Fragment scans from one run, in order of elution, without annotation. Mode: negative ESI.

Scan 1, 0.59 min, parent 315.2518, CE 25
315.2514 100
297.2384 2
287.2214 3
246.9433 2
246.8813 2
234.0081 2
227.7959 2
227.7739 4
219.9978 2
178.9454 4
157.0280 2
112.9834 2
110.9348 2

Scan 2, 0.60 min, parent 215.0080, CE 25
215.1254 1
215.0575 1
215.0467 1
215.0079 100
214.9688 1
214.9594 1

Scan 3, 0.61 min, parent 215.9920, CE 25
215.9918 100
144.0073 2

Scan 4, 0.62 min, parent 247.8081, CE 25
247.8077 100
198.8824 3

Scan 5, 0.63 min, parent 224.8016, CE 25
224.8015 100
126.9030 6

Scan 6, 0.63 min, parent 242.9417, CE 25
174.9542 100
146.9593 29

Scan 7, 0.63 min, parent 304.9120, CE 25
304.9114 4
174.9542 100
146.9593 18

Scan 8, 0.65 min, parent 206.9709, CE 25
206.9709 45
162.9810 100
118.9913 16

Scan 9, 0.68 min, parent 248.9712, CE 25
248.9713 100
198.9214 3
180.9103 54
112.9838 60

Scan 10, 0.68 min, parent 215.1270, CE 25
215.1253 1
215.0572 1
215.0469 1
215.0078 100
214.9691 1

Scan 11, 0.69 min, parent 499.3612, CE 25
499.3600 36
362.8778 18
304.9132 24
294.8847 100
261.1321 50
255.2318 68
243.1220 31
187.0955 34
181.9657 11
174.9543 29
164.9256 14
158.9769 16
146.1393 11
125.0955 77
120.9211 11

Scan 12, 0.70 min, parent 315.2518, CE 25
315.2515 100
297.2397 2
287.2220 3
246.8844 2
231.2386 2
178.9462 3
168.0393 1
112.9838 2

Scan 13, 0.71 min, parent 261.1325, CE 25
261.1327 45
216.9409 6
215.0061 5
214.9246 18
197.2224 4
187.0957 100
146.9214 6
126.9035 17
125.0955 43
93.9663 4
90.9320 5

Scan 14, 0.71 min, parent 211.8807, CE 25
211.8807 23
126.9031 100

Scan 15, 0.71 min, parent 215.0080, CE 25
215.1259 1
215.0571 1
215.0470 1
215.0079 100
214.9692 1

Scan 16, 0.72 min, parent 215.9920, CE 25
215.9917 100
144.0075 2

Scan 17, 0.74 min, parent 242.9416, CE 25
174.9542 100
146.9593 29

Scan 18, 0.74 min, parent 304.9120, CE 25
304.9114 4
174.9542 100
146.9592 15

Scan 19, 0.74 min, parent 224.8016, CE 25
224.8015 100
126.9031 6

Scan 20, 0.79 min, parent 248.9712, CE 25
248.9713 100
198.9213 3
180.9102 59
112.9838 73

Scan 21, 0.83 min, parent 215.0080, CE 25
215.1260 1
215.0571 1
215.0468 1
215.0079 100

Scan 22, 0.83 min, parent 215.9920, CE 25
215.9915 100
144.0070 2

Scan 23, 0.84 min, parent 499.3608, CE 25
499.3599 37
362.8792 18
310.9774 10
304.9118 30
294.8853 78
284.0136 13
261.1317 43
255.2306 100
243.1216 47
187.0962 45
174.9539 25
164.9256 28
158.9770 14
144.8581 9
126.9030 15
125.0954 86
91.9066 9

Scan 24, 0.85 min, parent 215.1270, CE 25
215.1269 1
215.0569 1
215.0468 1
215.0079 100
214.9592 1

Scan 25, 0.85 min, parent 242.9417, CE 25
174.9542 100
146.9593 24

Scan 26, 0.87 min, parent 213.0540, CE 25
213.0537 100
195.1004 8
176.9161 21
174.9196 20
169.1216 21
169.0850 19
154.9170 13
154.8961 28
152.9944 11
151.1117 11
144.8676 29
125.0949 6
119.9099 5
96.9203 6
94.9233 32
92.9263 10
89.9980 4

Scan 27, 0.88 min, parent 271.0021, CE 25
271.0022 8
124.0055 100

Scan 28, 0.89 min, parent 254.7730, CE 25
254.7728 50
175.0229 100
126.9032 31
115.0016 5

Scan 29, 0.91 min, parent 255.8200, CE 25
255.8181 6
220.0792 4
219.8436 100
196.0233 52
168.0281 24
166.0161 12
154.0123 7
124.0378 4
124.0055 88
119.0332 25
101.0226 13
100.0378 5
89.0220 5

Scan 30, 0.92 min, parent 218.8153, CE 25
218.8151 14
181.0700 8
160.8403 100
147.0835 10
146.0807 6
145.0490 6
131.0442 8
89.0421 13
88.0386 21
83.0486 6

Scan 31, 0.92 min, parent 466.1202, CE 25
124.0055 100

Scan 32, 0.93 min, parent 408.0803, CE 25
369.9229 5
283.0665 87
245.0412 10
151.0243 27
124.0055 100
94.9232 5

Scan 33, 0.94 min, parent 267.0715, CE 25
267.0715 100
135.0294 55

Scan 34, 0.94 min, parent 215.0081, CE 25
215.0083 100
179.0542 2
161.0077 1
115.0020 1
113.0227 1
101.0228 3
89.0227 4

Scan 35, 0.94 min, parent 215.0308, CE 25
215.0312 100
179.0542 11
119.0337 6
110.9253 7
89.0229 15

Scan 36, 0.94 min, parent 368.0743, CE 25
124.0056 100

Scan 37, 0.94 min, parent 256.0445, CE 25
256.0435 100
220.0813 3
219.8436 10
196.0233 40
176.0265 2
168.0283 24
166.0160 4
154.0126 5
152.0336 4
140.0333 2
138.0177 2
124.0386 3
124.0055 38
119.0331 24
101.0226 12
100.0387 5
92.9263 2
89.0227 4

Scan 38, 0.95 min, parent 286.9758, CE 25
124.0055 100

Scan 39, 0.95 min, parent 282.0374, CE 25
282.0382 12
244.0637 100
201.0579 11
150.0403 76
124.0056 7
112.0218 9
111.0185 15

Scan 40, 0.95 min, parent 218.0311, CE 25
146.0804 46
88.0387 100

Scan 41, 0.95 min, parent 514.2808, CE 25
514.2807 100
128.5661 1

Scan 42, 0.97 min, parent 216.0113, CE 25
216.0115 100
180.0573 1
173.0917 1
156.0291 1
148.0422 1
144.0078 2
142.0493 1
120.0367 1
119.0338 1
114.0261 1
102.0263 1
90.0261 2
89.0228 2
88.9319 1

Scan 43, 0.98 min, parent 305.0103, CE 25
269.0766 6
267.0716 87
137.0338 12
135.0296 8
124.0054 8
112.9838 100
111.0183 4

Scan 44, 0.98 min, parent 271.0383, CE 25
124.0055 100

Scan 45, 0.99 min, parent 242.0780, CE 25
242.0781 100
225.1473 1
182.0442 2
171.0045 3
168.0412 32
152.9939 11
130.0858 1
109.0389 4
94.9234 2
78.9574 9

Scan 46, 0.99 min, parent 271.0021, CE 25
271.0024 8
124.0055 100
89.0227 6

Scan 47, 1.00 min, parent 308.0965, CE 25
128.0334 100
124.0056 7

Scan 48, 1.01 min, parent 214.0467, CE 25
214.0467 100
197.1166 4
153.1269 2
152.9939 16
146.0638 4
146.0442 5
140.0100 41
130.0854 4
130.0601 2
130.0493 3
128.0338 2
88.0388 4
78.9574 8

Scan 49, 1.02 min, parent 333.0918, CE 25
243.0603 31
200.0549 5
89.0227 100

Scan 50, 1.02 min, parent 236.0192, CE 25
236.0187 5
124.0055 100

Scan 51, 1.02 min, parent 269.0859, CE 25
89.0227 100

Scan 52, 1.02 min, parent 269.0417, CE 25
89.0227 100

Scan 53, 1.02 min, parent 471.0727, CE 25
305.0280 17
267.0710 40
229.8009 25
221.0637 19
197.1602 17
181.9647 23
179.0546 28
161.0436 42
128.9669 14
128.9578 100
127.0666 15
124.0054 34
110.9322 14
97.0641 15

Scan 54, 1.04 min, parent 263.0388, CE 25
173.0072 24
151.0242 42
147.0656 6
142.9967 40
135.0294 8
112.9862 20
99.0070 8
89.0227 100

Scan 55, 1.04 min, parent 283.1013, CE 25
151.0242 100
103.0383 67
89.0227 4

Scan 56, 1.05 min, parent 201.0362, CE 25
201.0363 11
89.0226 100

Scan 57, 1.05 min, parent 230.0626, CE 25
230.0629 25
186.0366 5
118.0491 100
89.0227 35

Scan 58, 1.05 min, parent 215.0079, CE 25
215.0079 100
103.0383 1
89.0227 2

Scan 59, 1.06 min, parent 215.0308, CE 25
103.0382 86
89.0226 100

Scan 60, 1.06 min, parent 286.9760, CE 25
203.0804 5
124.0055 100

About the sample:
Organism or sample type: Mus musculus
MS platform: Thermo Q Exactive Plus Orbitrap
Sample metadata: material: liver; method: negative mode, reversed phase C18; time: 16 weeks; genotype: LBP overexpression knock-in (LBP KI/KI); treatment: high-fat diet; chromatography: Reversed phase; ACQUITY UPLC CSH C18 (100 x 2.1mm,1.7um)
Dataset: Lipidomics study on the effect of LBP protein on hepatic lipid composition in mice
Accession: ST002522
